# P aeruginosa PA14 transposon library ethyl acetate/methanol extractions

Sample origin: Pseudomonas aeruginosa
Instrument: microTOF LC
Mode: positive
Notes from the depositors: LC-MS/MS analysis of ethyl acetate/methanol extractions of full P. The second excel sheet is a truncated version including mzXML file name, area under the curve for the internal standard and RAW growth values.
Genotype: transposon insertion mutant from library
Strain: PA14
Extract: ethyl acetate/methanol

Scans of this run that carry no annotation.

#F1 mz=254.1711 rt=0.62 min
195.1119 100
167.1165 36
125.0709 21
98.0596 15
196.1156 15
194.1303 8
122.0978 7
168.1105 7
154.0707 5

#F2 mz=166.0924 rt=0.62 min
103.0552 100
120.0806 73
95.0475 31
77.0399 29
91.0537 23
93.0685 18
104.0540 15
118.0671 7
111.0548 7
121.0849 7
105.0421 6
102.0445 6
107.0480 6
139.1261 5
109.0622 4
145.0828 4

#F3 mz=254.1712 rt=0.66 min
195.1111 100
167.1187 23
196.1195 18
125.0704 14
98.0646 10
122.0956 9
194.1332 5
112.0850 5
220.1126 4

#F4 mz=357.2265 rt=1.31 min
244.1303 100
147.0751 24
130.0526 17
115.0873 15
246.1354 12
211.1277 11
98.0590 10
183.1600 9
86.0987 9
245.1319 7
195.0975 7
229.1588 7
180.1105 6
70.0664 6
187.0799 6
278.0902 6
148.0600 6
225.1528 5
239.1064 5
240.1226 5

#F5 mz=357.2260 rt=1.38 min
244.1308 100
147.0784 47
227.1120 17
245.1331 10
130.0518 9
70.0665 8
183.1517 8
287.0693 6
229.1495 5
110.0698 4
178.1147 4

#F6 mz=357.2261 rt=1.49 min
244.1276 100
147.0768 52
227.1011 24
70.0669 20
86.0964 9
130.0464 7
195.1069 7
146.0599 7
185.1586 7
169.0959 7
129.0970 6
171.0160 6
148.0618 6
84.0448 6
211.1425 5
295.0951 5
245.1269 5

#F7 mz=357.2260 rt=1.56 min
244.1290 100
70.0674 30
147.0771 19
245.1342 16
130.0568 14
148.0769 8
213.0863 7
141.1029 6
157.9869 6
227.1072 6
241.0816 6
252.8809 6
210.0823 6
286.0545 6
270.1543 5
299.0822 5
185.0974 5
134.0608 5
183.1472 4

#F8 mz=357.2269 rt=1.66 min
244.1290 100
147.0766 69
130.0524 38
227.0993 28
183.1541 21
86.0948 20
245.1277 19
70.0649 16
146.0579 13
167.0790 13
198.1272 11
180.0164 9
244.0411 8
209.0673 7
326.1689 7
98.0589 7
224.0733 6
321.1956 6
132.0536 5
208.1467 5
217.1341 5
240.1423 5

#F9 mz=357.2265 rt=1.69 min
244.1289 100
147.0770 31
130.0504 19
227.1035 13
183.1451 13
245.1282 12
84.0446 9
167.0809 7
86.0977 7
70.0619 6
146.0596 6
148.0737 4
114.0913 4

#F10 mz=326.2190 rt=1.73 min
213.1229 100
183.1521 16
116.0689 13
214.1271 10
215.1315 8
70.0670 5
130.0473 5
102.0306 5
305.0536 5
98.0591 5
86.0961 4
146.0289 4
211.1371 4

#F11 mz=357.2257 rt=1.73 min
244.1301 100
188.0665 15
147.0745 14
227.1004 13
70.0628 12
116.0650 11
208.1102 11
213.0895 10
130.0519 8
181.0958 7
226.1201 7
245.1421 6
84.0415 6
149.0871 6
207.0816 6
117.0720 5
186.0528 5
129.0698 5
167.1000 5
198.1275 5
86.1022 4
219.0453 4

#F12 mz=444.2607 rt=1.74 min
230.1156 100
70.0653 23
213.0856 17
147.1092 14
244.1288 14
215.1423 13
184.1017 13
188.0665 11
173.1228 11
231.1089 11
185.1613 10
226.1153 9
227.0988 9
296.1137 8
141.0652 7
186.1658 7
267.1146 7
239.0968 7
101.0672 6
168.0694 6
183.1171 6
312.1075 6

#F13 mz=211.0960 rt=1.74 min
168.0660 100
110.0713 53
196.0615 48
183.0935 22
169.0708 18
184.0919 17
197.0643 13
156.0782 11
203.1291 10
155.0765 9
83.0601 9
140.0677 8
167.0911 8
193.0819 8
155.1638 8
142.0587 8
150.1240 8
181.0786 8
192.0736 8
128.0417 7
194.0752 7
70.0664 7

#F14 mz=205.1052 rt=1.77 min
146.0604 100
118.0652 59
143.0737 39
170.0580 38
144.0763 37
91.0552 28
142.0642 26
115.0549 26
130.0647 25
117.0599 23
147.0632 23
171.0655 12
145.0839 11
131.0668 11
140.0525 11
111.0750 7
86.0962 7
116.0603 7
132.0761 7
188.0689 6
155.0635 6
159.0901 6

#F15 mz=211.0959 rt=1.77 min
168.0679 100
196.0636 30
183.0924 24
169.0738 15
197.0713 9
182.0862 8
184.0940 8
156.0701 5
70.0610 5
177.0527 5
110.0722 5

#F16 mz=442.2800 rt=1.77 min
230.1177 100
213.0894 41
244.1291 23
185.1698 21
231.1157 16
232.1137 10
329.1777 8
245.1190 7
183.1485 6
184.1064 6
146.0595 6
407.1612 6
171.0739 6
280.0814 6
116.0809 6
154.0462 5
214.0831 5
86.0962 5
169.0925 5
227.1082 5
312.1635 5
71.0676 5

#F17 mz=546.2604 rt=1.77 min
332.1478 100
235.0949 46
187.1074 38
185.0934 37
215.1371 36
157.0983 29
230.1166 20
236.0999 18
70.0647 16
203.1043 14
186.0948 12
169.0954 10
314.1396 9
333.1510 9
148.0575 8
296.1215 8
72.0813 7
244.0798 6
334.1743 6
127.0769 6
207.0906 6
435.4161 6

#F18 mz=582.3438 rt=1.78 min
215.1390 100
129.1013 26
240.1281 24
465.2445 17
84.0797 15
343.2357 14
180.0763 13
351.1647 11
197.1326 9
537.3008 9
565.2895 8
167.0835 8
348.2055 7
268.1362 6
165.1322 6
217.1342 6
344.1969 6
173.0973 6
358.1724 6
195.0841 6
216.1371 5
483.2538 5

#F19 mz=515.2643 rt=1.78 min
302.1340 100
155.0809 22
186.1258 15
127.0841 12
336.4130 10
141.1029 9
303.1472 8
144.0788 8
205.0881 8
147.1167 7
243.1446 7
124.0771 7
297.1234 7
217.1166 6
340.1410 6
199.1334 6
245.0965 6
187.0712 6
215.1289 6
239.1162 6
244.1276 6
173.0912 6

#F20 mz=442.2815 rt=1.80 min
230.1145 100
185.1667 24
213.0910 22
244.1287 15
70.0678 11
231.1164 11
227.0966 8
133.0593 7
197.1329 6
147.0772 5
211.1417 5
173.1302 5
200.1423 4
169.1288 4
212.1093 4
233.0749 4

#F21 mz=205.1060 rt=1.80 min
146.0607 100
118.0642 53
143.0723 31
142.0655 25
115.0550 24
132.0830 22
144.0835 19
147.0605 17
159.0948 13
170.0627 12
171.0688 10
160.0820 8
92.0532 7
117.0679 7
119.0737 7
91.0506 6
158.0994 6
140.0527 6
146.8620 6
185.0197 6
134.0537 5
155.0607 5

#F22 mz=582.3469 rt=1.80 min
129.1034 100
215.1408 83
240.1362 35
351.1689 26
465.2477 23
368.1919 20
343.2366 18
84.0791 14
344.2309 11
226.1504 10
216.1458 9
223.0741 9
212.1016 8
382.1936 7
239.1560 6
182.1352 5
333.1498 5
353.1881 5
167.0794 5
222.1125 5
247.1268 5
180.0766 5

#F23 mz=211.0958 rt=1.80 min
168.0690 100
196.0643 45
183.0938 35
169.0692 13
182.0819 11
184.0938 10
197.0654 8
110.0708 6
156.0798 5

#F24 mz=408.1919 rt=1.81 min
245.1115 100
136.0750 23
220.1032 11
269.1500 10
403.9015 10
217.1439 9
261.1273 9
84.0447 9
148.0617 9
228.0990 8
246.1120 8
268.1262 8
197.1240 8
137.0741 7
185.0353 7
188.0753 7
211.1558 7
177.1038 7
194.0930 7
233.1323 7
119.0528 7
340.0827 6

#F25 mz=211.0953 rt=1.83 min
168.0688 100
196.0633 53
183.0912 36
197.0645 13
169.0723 11
110.0697 9

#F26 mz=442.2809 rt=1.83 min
230.1145 100
213.0905 32
244.1336 29
185.1663 14
70.0667 9
231.1149 7
173.1332 7
86.0968 7
133.0594 5
147.0778 5
130.0547 4
169.1319 4
183.1477 4

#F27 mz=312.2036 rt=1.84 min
213.1227 100
214.1253 18
169.1317 17
70.0641 14
116.0689 12
170.1335 11
110.0699 7
151.1255 7
235.1193 7
149.0640 6
204.1299 6
166.0626 6
72.0815 5
151.0315 5
194.0133 5
153.1381 5
186.1313 5
98.0592 5
185.0806 5
209.0828 5
215.1347 5
282.0697 5

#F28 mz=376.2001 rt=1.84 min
229.1521 100
312.1909 46
125.0697 36
239.1446 28
294.1757 27
153.1026 26
181.1020 22
199.0739 19
276.1635 18
240.1487 16
166.0595 14
295.1674 14
342.1432 13
178.0978 13
200.0704 13
280.0714 13
85.0117 12
129.1043 12
211.1374 12
114.0915 12
261.1276 12
97.0519 12

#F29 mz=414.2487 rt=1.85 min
244.1278 100
213.1217 28
227.1019 27
245.1251 20
147.0756 18
70.0612 14
143.1168 13
347.6832 10
95.0592 9
128.0923 9
155.0767 9
171.1243 9
72.0815 9
371.2332 8
271.1827 8
299.2153 8
185.0545 8
197.1242 8
85.0293 7
125.1161 7
339.0963 7
136.0538 7

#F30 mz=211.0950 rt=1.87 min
168.0687 100
196.0630 32
183.0929 27
169.0677 10
184.0950 7
197.0669 7
110.0704 6
182.0817 6

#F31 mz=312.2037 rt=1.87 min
213.1233 100
169.1302 34
110.0675 31
70.0669 27
253.1288 20
156.0782 13
235.1121 12
84.0791 10
184.0973 9
109.0757 8
214.1175 8
222.1030 8
234.0967 8
95.0632 8
195.1156 8
276.2018 8
71.0730 7
116.0700 7
273.2120 7
197.1253 7
210.0827 7
207.1276 6

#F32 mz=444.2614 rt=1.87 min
244.1292 100
230.1129 40
147.0787 28
213.0884 20
173.1274 17
245.1326 15
227.1007 14
70.0643 13
130.0481 8
231.1035 8
148.0827 6
156.0782 4
329.1810 4
199.1244 4
286.1583 4

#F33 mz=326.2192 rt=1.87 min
213.1256 100
116.0714 18
86.0963 17
190.0297 16
70.0657 13
195.0836 11
129.0969 10
183.1490 8
235.1219 8
98.0591 8
126.1233 8
84.0447 8
136.0759 7
182.0492 7
146.0323 6
153.0591 6
197.1297 6
214.1187 6
117.0790 6
147.0319 6
215.1264 6
109.0757 6

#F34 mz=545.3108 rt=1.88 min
215.1384 100
230.1156 79
331.1601 23
316.1876 20
298.1709 14
119.0829 13
216.1437 12
242.1124 12
171.1090 12
231.1155 11
332.1589 11
199.1046 11
314.1370 10
244.1299 9
252.0996 8
84.0447 8
213.0985 8
195.0759 7
434.4331 7
202.1220 7
167.0793 6
254.1500 6

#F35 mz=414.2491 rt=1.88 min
244.1297 100
147.0752 88
213.1239 28
130.0539 23
143.1192 15
245.1330 14
86.0948 13
214.1226 12
197.1329 11
101.0672 10
227.1045 10
172.0760 9
281.2030 9
116.0674 9
148.0911 9
127.0843 9
186.0858 9
219.1114 9
342.1900 9
171.1121 8
181.0272 8
226.0818 8

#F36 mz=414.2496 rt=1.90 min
244.1298 100
147.0753 38
227.1012 17
245.1309 8
213.1265 7
143.1159 7
70.0659 7
130.0493 5
175.1073 4

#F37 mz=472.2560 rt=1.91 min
208.1114 100
209.0927 79
181.0987 72
229.1164 51
183.1100 36
355.1562 36
180.1158 31
70.0624 25
454.2253 23
455.2406 22
247.1235 20
344.1867 19
244.1314 17
227.1045 16
199.1033 15
338.1383 13
98.0968 11
166.1083 11
257.1152 11
191.0941 11
84.0422 10
261.1234 10

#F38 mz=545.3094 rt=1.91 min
215.1376 100
230.1123 85
316.1891 27
244.1335 23
195.0824 22
332.1531 19
216.1398 18
235.0897 14
119.0855 14
287.1368 14
310.1397 13
256.1415 11
211.1091 10
283.0977 10
149.0792 10
285.1415 10
304.1300 10
84.0446 9
286.1516 9
299.1815 9
345.0725 9
173.0554 9

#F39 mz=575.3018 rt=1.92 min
217.1314 100
428.2119 64
331.1586 52
429.2104 33
245.1242 32
120.0758 30
216.0993 26
234.1054 19
230.1150 19
183.1514 14
244.1269 14
314.1374 14
460.5473 13
172.0590 13
313.1553 12
187.0847 12
199.0704 12
215.1289 11
359.2098 11
168.0610 11
226.1246 11
430.2047 11

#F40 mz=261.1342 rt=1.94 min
136.0761 100
107.0489 72
155.0840 43
113.0721 39
147.0469 37
188.1072 31
98.0607 31
70.0662 24
154.0735 22
233.1315 22
110.0761 16
166.0998 16
126.0799 15
167.0788 15
194.0303 15
172.0671 14
120.0769 14
199.1061 13
122.0546 13
119.0455 12
165.0992 12
91.0503 12

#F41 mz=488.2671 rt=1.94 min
244.1292 100
341.1812 73
229.1545 70
217.1298 61
120.0832 31
182.0427 27
245.1286 26
147.0783 23
230.1630 22
70.0617 18
195.1150 13
240.1025 12
342.1972 12
263.0665 11
183.1446 11
373.1625 11
262.1266 10
86.0986 10
180.0503 10
98.0525 10
177.0948 10
181.0911 9

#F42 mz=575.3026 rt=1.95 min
428.2128 100
217.1312 76
245.1294 48
331.1620 48
226.1175 47
120.0834 34
234.1110 18
244.1239 15
129.1011 15
195.1124 15
323.1751 14
429.2121 13
342.1771 13
442.2614 13
216.0976 11
202.0851 10
410.2084 10
441.2738 10
199.0758 10
218.1308 10
332.1588 10
359.2145 10

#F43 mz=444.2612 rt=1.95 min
244.1268 100
147.0760 37
227.1008 29
231.0980 27
173.1267 15
245.1333 14
148.0646 10
246.1150 7
271.1291 7
213.1069 7
423.1470 7
114.0910 6
70.0633 6
183.1425 6
211.0995 6
199.1041 6
130.0496 6
279.1399 5
159.0701 5
181.0781 5
185.0885 5
86.0957 5

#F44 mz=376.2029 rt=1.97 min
312.1907 100
233.1302 78
155.0822 50
229.1570 50
153.1036 49
136.0768 37
181.0998 26
125.0637 26
148.0458 24
239.1337 22
313.1837 18
295.1887 17
267.1519 16
182.1053 15
217.0930 15
116.0745 15
156.0833 14
70.0663 14
126.0728 14
314.6570 14
183.0736 13
230.1571 12

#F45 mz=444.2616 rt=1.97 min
244.1302 100
147.0751 25
227.1070 17
173.1241 17
70.0652 16
245.1324 15
231.1001 13
130.0579 10
230.1086 8
372.1782 7
438.1732 7
98.0210 6
201.1214 6
211.1367 6
86.0961 5
183.1455 5
128.1135 5
278.1112 5
158.0830 5
185.1729 5
247.1162 5
115.0872 5

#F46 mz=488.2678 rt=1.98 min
244.1262 100
229.1551 99
341.1772 83
217.1342 62
182.0418 49
120.0828 45
245.1288 35
147.0778 30
227.1016 21
218.1448 15
261.1164 15
233.1220 14
182.1035 13
99.0903 12
130.0543 12
98.0652 12
323.1712 12
171.0700 11
206.0461 11
226.1101 11
213.1293 11
342.1829 10

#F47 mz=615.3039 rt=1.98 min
247.1118 100
369.1765 14
129.1043 13
209.0918 12
248.1158 12
249.1102 8
351.1668 8
286.1415 7
323.1742 7
150.0551 6
240.1319 5
358.1447 5
352.1620 5
181.0942 4
466.2214 4

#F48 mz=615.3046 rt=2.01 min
247.1120 100
369.1758 20
129.1011 16
240.1358 13
351.1690 11
248.1162 10
249.1079 9
181.0978 8
209.0929 8
466.2260 6
286.1420 6
358.1472 5
150.0606 5
70.0654 5
222.1235 5
376.1523 5
195.1129 4

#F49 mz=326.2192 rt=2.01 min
213.1230 100
70.0670 29
214.1261 17
116.0719 12
229.1561 11
239.1065 8
183.1448 7
215.1311 6
86.1022 6
244.1652 6
106.0547 6
191.0413 6
230.1151 6
153.0905 5
190.0341 5
205.0992 5
110.0697 5
198.1274 5
199.1123 5
290.0900 5
207.1274 4
141.1106 4

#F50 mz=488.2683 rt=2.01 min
244.1291 100
341.1820 77
217.1319 36
120.0816 33
229.1528 30
245.1284 28
147.0773 18
189.1344 16
486.3134 13
183.1515 12
296.1537 12
227.1044 9
70.0664 9
211.1423 8
226.1104 8
362.9162 8
182.0472 8
148.0628 8
121.0851 7
133.0738 7
219.1584 7
231.1509 7

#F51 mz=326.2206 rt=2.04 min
213.1226 100
214.1240 17
116.0702 14
70.0662 10
190.0317 7
183.1471 6
86.0987 6
146.0253 5
211.1467 5

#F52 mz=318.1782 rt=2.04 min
300.1733 100
227.1189 38
301.1761 22
173.1296 16
130.0842 14
203.1200 13
199.1183 12
120.0843 11
86.0963 10
128.0705 10
255.1078 10
160.0690 9
181.0930 9
147.1092 8
310.1626 8
141.0652 8
153.1070 8
99.0588 8
154.0685 8
183.0999 8
244.1754 7
250.0915 7

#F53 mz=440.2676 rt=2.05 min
212.1034 100
196.0605 59
183.1530 48
211.1405 45
213.0938 38
70.0665 34
167.0836 33
230.1127 20
116.0700 20
229.1580 19
86.0963 19
327.1624 18
197.0703 14
310.1333 14
343.1811 11
440.2641 11
227.1106 10
184.1068 10
244.1631 10
98.0591 10
195.0781 8
220.1410 8

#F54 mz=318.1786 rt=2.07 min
300.1716 100
244.1660 39
153.1045 38
227.1211 33
70.0657 27
147.1137 23
301.1642 21
181.1022 18
186.0962 14
254.1266 14
120.0780 13
125.0701 12
130.0730 12
228.1278 11
173.1027 11
182.0960 11
255.1176 10
132.0758 9
137.0666 9
72.0759 9
129.1010 8
136.0797 8

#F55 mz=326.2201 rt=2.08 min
213.1239 100
183.1485 22
116.0719 16
215.1326 14
70.0648 13
214.1266 12
86.0973 11
208.1103 10
229.1530 7
181.0983 6
180.1107 6
172.0425 5
211.1510 5
184.1536 5

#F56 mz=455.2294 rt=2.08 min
215.1388 100
213.0842 18
169.1363 16
70.0664 15
211.1339 12
102.0564 12
195.0832 10
84.0447 10
226.1201 9
217.1218 9
285.1070 8
366.1413 8
418.2456 7
193.1262 7
216.1306 7
411.1972 7
287.1988 7
360.2015 7
227.1084 7
199.1786 6
130.0473 6
147.0809 6

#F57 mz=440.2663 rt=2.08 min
212.1037 100
183.1509 44
213.0934 29
229.1554 27
184.1100 26
211.1436 19
325.1910 18
116.0742 16
230.1186 15
196.0663 15
326.2046 12
327.1712 12
167.0871 11
197.1356 11
86.0943 10
201.1173 9
110.0765 9
244.1758 9
227.1074 8
171.0695 7
255.1161 7
214.1020 7

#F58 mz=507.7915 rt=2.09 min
217.1188 100
314.1675 62
266.1231 51
315.1768 42
110.0708 36
218.1158 29
474.2127 28
476.2715 27
235.1168 23
181.0916 22
208.1067 22
345.1701 21
473.2307 21
276.1064 19
191.0798 18
346.1475 18
237.1100 18
197.1246 17
363.1834 17
364.1682 17
233.1324 16
155.0923 16

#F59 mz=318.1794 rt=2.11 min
300.1722 100
244.1659 49
125.0714 38
153.1029 36
147.1130 32
120.0808 29
203.1186 28
181.0964 25
227.1189 24
301.1736 20
255.1137 18
102.0918 14
217.1253 14
260.0574 13
228.1126 11
130.0788 9
151.0941 9
186.0940 9
191.1033 9
81.0682 9
129.1042 9
209.1270 9

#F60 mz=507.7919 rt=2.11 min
217.1185 100
314.1721 85
266.1290 42
474.2061 37
363.1757 35
191.0861 29
346.1550 25
491.2327 25
473.2305 24
345.1619 17
300.1465 16
110.0714 16
328.1774 15
155.0908 14
237.1102 13
181.0992 12
364.1711 12
70.0647 12
475.2166 11
339.2064 11
208.1046 10
446.2234 10
